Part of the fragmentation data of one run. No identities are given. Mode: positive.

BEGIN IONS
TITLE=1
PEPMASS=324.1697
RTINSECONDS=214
72.9974 16
84.9995 16
94.0373 15
97.0007 21
114.0289 17
127.0142 28
145.0271 23
162.0711 73
180.0836 73
181.0843 18
222.0796 14
236.1370 34
260.1498 50
278.1614 100
279.1659 23
296.1725 27
306.1587 19
306.1952 32
END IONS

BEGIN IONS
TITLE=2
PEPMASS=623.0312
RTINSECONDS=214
86.0678 4
289.9314 4
291.9266 4
331.9444 8
348.2067 4
351.9519 7
393.9658 16
413.9707 10
415.9674 10
455.9832 14
457.9769 4
475.9895 16
477.9866 26
540.0035 80
541.0076 8
558.0161 22
621.3276 5
623.0319 100
END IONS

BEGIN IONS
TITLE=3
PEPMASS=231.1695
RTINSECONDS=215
159.0703 42
160.0740 5
161.0859 12
173.0874 8
174.0950 51
175.0983 6
187.1036 4
188.1091 2
231.1697 100
END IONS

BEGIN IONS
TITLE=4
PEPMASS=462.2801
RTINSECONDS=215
136.0387 2
330.1972 5
348.2090 3
426.2585 4
442.1624 2
444.2695 44
445.2727 14
446.2775 2
462.2808 100
END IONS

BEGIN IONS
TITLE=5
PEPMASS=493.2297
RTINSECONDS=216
155.0624 4
158.0754 4
167.0650 4
170.0764 3
240.1608 7
260.1499 4
266.1397 10
268.1562 27
269.1604 5
284.1523 11
286.1677 100
287.1708 23
294.1368 8
312.1477 9
330.1620 6
478.2546 13
490.3250 9
491.3293 4
END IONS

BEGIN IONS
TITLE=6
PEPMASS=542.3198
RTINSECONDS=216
118.0606 20
143.0044 38
201.0748 42
202.0821 15
295.2144 21
310.1326 49
328.1434 17
419.2300 37
437.2413 100
438.2450 27
463.2815 30
478.3056 50
479.3091 15
480.3183 26
496.3164 84
497.3197 23
498.3307 45
499.3339 17
END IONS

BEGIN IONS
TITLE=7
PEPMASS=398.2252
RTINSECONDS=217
81.0153 3
127.0253 11
168.0593 4
238.1429 3
266.1402 11
267.1441 2
269.0929 2
270.0980 2
284.1523 52
285.1555 10
380.1772 4
380.2150 7
396.2095 2
398.2257 100
END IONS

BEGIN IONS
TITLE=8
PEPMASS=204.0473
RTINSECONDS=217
86.0675 5
89.0097 4
98.0686 13
116.0232 18
117.0432 4
128.0253 28
129.0263 4
131.0616 3
132.0571 4
144.0213 100
145.0232 9
158.0967 10
159.0961 4
172.0184 56
173.0218 6
188.0193 4
190.0323 11
202.0817 3
END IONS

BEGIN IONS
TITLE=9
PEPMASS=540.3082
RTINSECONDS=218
118.0606 21
143.0040 32
183.0630 25
184.0698 18
201.0754 100
202.0811 40
295.2146 16
310.1336 33
419.2306 70
420.2339 20
437.2416 80
438.2448 22
463.2824 44
478.3054 56
479.3074 17
496.3160 71
496.3700 22
497.3192 23
END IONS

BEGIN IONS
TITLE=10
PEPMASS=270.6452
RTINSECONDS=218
81.0391 18
93.0405 15
111.0294 14
118.0600 64
124.9921 26
136.0389 17
143.0046 89
151.0898 20
168.0398 15
169.0458 81
184.0714 100
195.0374 14
201.0763 14
202.0826 77
225.0496 16
226.1440 22
228.0852 24
243.0619 39
END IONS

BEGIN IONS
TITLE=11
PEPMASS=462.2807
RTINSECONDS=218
130.0405 1
136.0376 5
250.1675 1
254.1397 1
330.1967 7
331.2017 2
348.2080 18
349.2134 4
423.1625 4
424.1701 2
441.1749 2
442.1819 2
444.2715 7
445.2718 3
446.2796 2
459.2368 1
460.2704 2
462.2807 100
END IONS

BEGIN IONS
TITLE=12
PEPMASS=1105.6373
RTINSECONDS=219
86.0673 13
118.0589 12
211.1266 18
258.0925 27
276.1064 22
404.1744 16
443.2563 12
452.2797 14
457.2662 23
581.3261 12
727.3972 100
728.4033 19
743.2574 12
826.4661 20
1102.5483 13
1103.5063 16
1103.5989 15
1105.6417 51
END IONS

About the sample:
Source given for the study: Several mushrooms species
MS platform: impact HD
Study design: Wild mushroom fruiting bodies collected at a regional mushroom festival were profiled by untargeted LC-MS/MS to catalogue their metabolites. Samples are many different species with no treatment groups; blanks and QC runs are included.
Extract: methanol
Material: mushroom fruiting body tissue
Setting: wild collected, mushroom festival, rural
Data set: Mount Pisgah Mushrooms 2019 Samples
Keywords: Mushrooms, Mount Pisgah
Repository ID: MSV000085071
